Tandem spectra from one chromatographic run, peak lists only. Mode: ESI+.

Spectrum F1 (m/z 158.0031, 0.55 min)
125.003; 100
106.992; 48
97.008; 41
78.997; 9
148.018; 4
158.003; 2
130.017; 2
130.008; 2

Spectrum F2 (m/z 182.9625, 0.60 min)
137.002; 100
113.964; 97
118.991; 97
131.974; 55
117.991; 41
136.001; 38
159.969; 27
149.008; 22
141.959; 18
142.008; 14
160.018; 14
140.003; 11
100.981; 8
90.948; 8
156.997; 4
142.035; 4
154.990; 4
159.017; 3
99.980; 3
141.006; 3
164.920; 3
145.990; 3
108.958; 3

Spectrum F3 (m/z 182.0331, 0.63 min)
117.990; 100
136.001; 95
159.017; 14
141.006; 14
99.980; 8
82.945; 2
80.948; 2

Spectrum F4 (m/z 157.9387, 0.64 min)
125.003; 100
106.992; 51
97.008; 42
78.997; 10
130.017; 8
102.022; 5
148.019; 5
84.960; 4
130.008; 3
114.091; 3
112.076; 2
123.117; 2
117.074; 2

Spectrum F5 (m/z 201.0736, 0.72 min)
82.945; 100
201.072; 73
80.948; 64
118.880; 10
186.100; 7
159.936; 4
177.946; 4
186.046; 4
155.005; 4
168.035; 3
136.996; 3
195.928; 2

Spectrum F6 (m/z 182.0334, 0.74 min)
117.990; 100
136.001; 93
141.006; 12
159.017; 12
99.980; 9

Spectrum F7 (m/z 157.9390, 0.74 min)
125.003; 100
84.960; 71
106.992; 47
97.008; 40
102.970; 17
78.997; 10
120.981; 8
148.018; 4
126.103; 3
143.997; 3
102.091; 3
130.008; 2
149.008; 2
125.986; 2

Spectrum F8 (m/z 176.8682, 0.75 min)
80.948; 100
82.945; 47
154.011; 42
139.996; 37
121.985; 36
136.001; 35
131.019; 19
154.034; 13
76.928; 11
153.937; 8
149.012; 7
163.045; 5
153.976; 5
149.031; 5
145.034; 4
135.965; 4
118.035; 4
159.015; 4
118.971; 3
105.003; 3
145.001; 3
159.079; 3
117.990; 3
125.002; 3
159.062; 3
103.975; 2
135.926; 2

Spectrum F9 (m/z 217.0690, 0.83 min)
217.068; 100
193.979; 62
163.986; 22
84.960; 22
193.997; 19
212.008; 18
181.997; 17
211.989; 11
192.977; 10
128.951; 9
193.890; 8
146.961; 6
161.029; 5
100.024; 5
187.108; 5
179.950; 4
198.985; 4
102.970; 4
113.964; 4
188.992; 3
184.969; 3
185.042; 3
105.003; 3
143.019; 3
119.019; 3
198.926; 3
133.034; 3
134.853; 3

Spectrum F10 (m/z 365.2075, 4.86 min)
365.209; 100
347.153; 10
301.145; 10
329.140; 7
333.145; 6
319.158; 5
241.122; 5
283.134; 5
255.138; 5
273.150; 5
305.146; 4
347.115; 4
171.117; 4
321.181; 4
287.130; 4
301.111; 4
213.127; 4
281.150; 4
227.106; 4
173.096; 4
319.119; 4
329.177; 4
259.134; 4
304.191; 4
199.111; 4
273.115; 4
107.085; 4
161.096; 4

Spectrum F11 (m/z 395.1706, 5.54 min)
377.158; 100
359.149; 81
395.170; 78
331.155; 69
313.144; 64
84.081; 59
285.149; 54
271.133; 51
187.110; 49
107.086; 43
96.081; 43
317.139; 43
215.107; 42
109.065; 41
299.129; 41
243.138; 41
143.118; 40
349.166; 39
229.123; 38
157.101; 36
341.138; 36
257.117; 36
105.070; 35
378.157; 34
303.160; 34
123.080; 34
267.138; 33
119.086; 33

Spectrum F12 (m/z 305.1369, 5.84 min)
305.137; 100
207.138; 16
85.029; 14
287.165; 14
273.123; 13
151.075; 12
245.153; 11
165.091; 11
247.133; 11
189.127; 10
191.105; 9
203.106; 8
287.130; 8
203.143; 7
229.122; 7
135.080; 7
161.096; 6
259.134; 6
187.112; 6
227.143; 6
109.065; 6
231.100; 6
119.085; 6
189.091; 6
221.153; 6
107.086; 6
151.111; 6
125.060; 5

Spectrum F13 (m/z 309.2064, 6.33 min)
309.206; 100
84.081; 15
291.159; 15
121.065; 14
217.122; 13
291.195; 12
189.127; 10
175.112; 10
203.106; 10
107.086; 10
189.091; 10
109.065; 10
231.102; 9
119.086; 9
133.101; 9
291.123; 9
161.096; 9
231.138; 8
245.154; 8
151.075; 8
159.117; 8
147.080; 8
135.080; 8
249.110; 8
263.127; 8
145.101; 8
105.070; 8
81.070; 8

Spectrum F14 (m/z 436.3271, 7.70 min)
436.327; 100
401.198; 25
383.184; 16
419.212; 16
136.062; 15
107.086; 14
119.085; 14
155.106; 14
93.070; 13
109.065; 13
95.086; 12
123.080; 12
355.189; 12
373.202; 12
109.101; 12
95.049; 11
81.070; 11
97.065; 11
121.101; 11
105.070; 10
145.101; 10
161.096; 10
135.080; 10
133.101; 10
149.096; 10
151.075; 9
419.166; 9
99.044; 9

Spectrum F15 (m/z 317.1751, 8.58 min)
317.175; 100
161.096; 42
285.150; 32
299.164; 30
163.075; 29
119.086; 29
135.080; 26
133.101; 26
107.086; 21
257.154; 21
187.112; 20
299.201; 19
95.086; 19
105.070; 18
109.065; 17
81.070; 17
215.107; 17
145.101; 17
271.169; 17
165.091; 16
109.101; 16
159.117; 15
93.070; 15
121.101; 15
95.049; 15
171.117; 15
173.096; 14
268.127; 14

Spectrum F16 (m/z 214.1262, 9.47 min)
102.001; 100
214.126; 51

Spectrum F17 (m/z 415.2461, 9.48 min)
415.248; 100
199.073; 83
107.086; 72
95.086; 67
81.070; 62
119.085; 61
109.065; 58
133.101; 57
109.101; 56
145.101; 54
93.070; 54
95.049; 53
151.076; 52
149.096; 51
121.065; 49
135.080; 49
83.086; 48
235.132; 48
121.101; 48
155.106; 46
397.243; 45
147.080; 45
161.096; 44
105.070; 43
159.117; 42
125.000; 42
299.162; 40
157.101; 40

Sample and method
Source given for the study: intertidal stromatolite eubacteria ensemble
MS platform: Q Exactive
Setting: marine water
Material: pool water (dissolved organic matter)
Site: S9
Method: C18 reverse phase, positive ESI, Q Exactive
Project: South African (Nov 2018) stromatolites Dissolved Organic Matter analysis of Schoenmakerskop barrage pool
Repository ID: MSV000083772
